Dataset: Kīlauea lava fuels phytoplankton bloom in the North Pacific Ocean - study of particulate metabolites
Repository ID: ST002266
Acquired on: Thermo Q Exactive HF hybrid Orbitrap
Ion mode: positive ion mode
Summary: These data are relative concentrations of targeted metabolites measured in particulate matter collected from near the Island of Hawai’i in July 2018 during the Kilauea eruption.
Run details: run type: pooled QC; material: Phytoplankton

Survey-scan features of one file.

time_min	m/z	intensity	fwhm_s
6.31	123.0459	1.5e5	4
6.31	102.0275	7.5e4	10
6.32	111.0206	7.3e5	2
6.32	197.0201	4.5e4	2
6.32	185.1172	4.5e4	5
6.32	361.1968	3.4e4	2
6.33	201.1306	1.1e5	62
6.33	149.0234	3.3e5	3
6.34	99.0141	4.9e4	6
6.35	149.0234	3.6e5	6
6.35	188.5635	2.1e5	8
6.36	197.0202	4.9e4	8
6.37	198.1490	1.6e5	2
6.37	216.1595	9.2e4	3
6.37	111.5380	5.2e4	9
6.38	111.0206	7.3e5	5
6.38	304.6905	3.4e4	21
6.40	98.9952	8.7e4	355
6.40	94.5460	1.0e5	23
6.40	97.0401	3.6e4	35
6.41	112.5199	3.4e4	8
6.42	412.3045	6.1e4	3
6.42	102.0420	6.0e4	15
6.42	156.9907	3.2e5	3
6.43	201.1499	1.5e5	60
6.43	99.0141	3.8e4	4
6.44	111.0206	7.3e5	6
6.44	218.1572	2.9e5	61
6.45	102.0275	7.1e4	9
6.46	181.0902	3.5e4	11
6.47	201.1462	8.1e4	53
6.48	123.0459	1.6e5	7
6.48	304.2483	3.8e4	20
6.48	99.0141	4.9e4	5
6.48	157.0860	4.1e4	11
6.48	185.1169	3.4e4	7
6.50	405.8069	4.3e4	2
6.51	95.0497	3.6e5	9
6.51	440.3123	1.2e5	2
6.52	222.5730	5.0e4	2
6.54	141.9835	6.5e4	4
6.54	99.0141	3.9e4	4
6.54	102.0411	7.9e4	27
6.54	240.1390	5.5e4	56
6.54	144.9941	3.3e4	10
6.56	219.1605	3.7e4	53
6.56	171.1016	3.6e4	15
6.56	348.9327	3.4e4	4
6.56	172.9960	3.6e4	4
6.57	123.0459	1.5e5	5
6.57	222.5727	5.2e4	5
6.57	382.2437	7.4e4	2
6.58	188.5635	1.8e5	4
6.58	387.1990	3.4e4	2
6.59	197.0201	4.5e4	7
6.60	102.0276	7.6e4	5
6.62	99.0141	4.6e4	2
6.62	99.5127	3.5e4	7
6.62	90.0088	3.3e4	7
6.63	102.0918	1.1e5	57
6.63	181.0901	3.7e4	11
6.63	172.9961	3.3e4	3
6.64	156.9907	3.2e5	7
6.64	188.5634	2.7e5	3
6.64	209.2013	4.3e4	23
6.64	274.0897	3.4e4	13
6.65	111.0206	8.0e5	4
6.65	95.0496	4.7e5	20
6.65	265.1231	7.8e4	3
6.65	119.0858	3.3e4	26
6.65	141.9835	7.6e4	4
6.66	94.5459	1.0e5	8
6.66	156.9907	3.3e5	3
6.67	123.0459	1.5e5	6
6.67	190.0582	4.3e4	11
6.67	272.9975	4.1e4	131
6.67	185.1171	3.4e4	6
6.67	171.0345	8.3e5	365
6.67	197.0202	5.0e4	8
6.67	187.1264	3.9e4	17
6.68	286.9419	2.0e5	430
6.68	101.9847	9.3e4	368
6.68	200.1645	6.0e4	7
6.68	280.1578	4.8e4	2
6.68	343.2117	7.5e4	3
6.68	222.5710	6.0e4	9
6.69	99.0140	5.6e4	6
6.69	112.5198	3.4e4	6
6.70	123.0459	1.4e5	3
6.70	169.0088	7.8e4	184
6.70	679.5120	4.8e4	2
6.70	111.0206	7.7e5	3
6.70	373.1794	8.0e4	3
6.71	149.0234	3.5e5	28
6.71	156.9907	3.1e5	2
6.71	188.5634	2.4e5	2
6.71	340.2597	7.6e4	2
6.71	167.5485	8.5e4	14
6.72	205.0860	4.6e4	4
6.72	188.5634	2.2e5	5
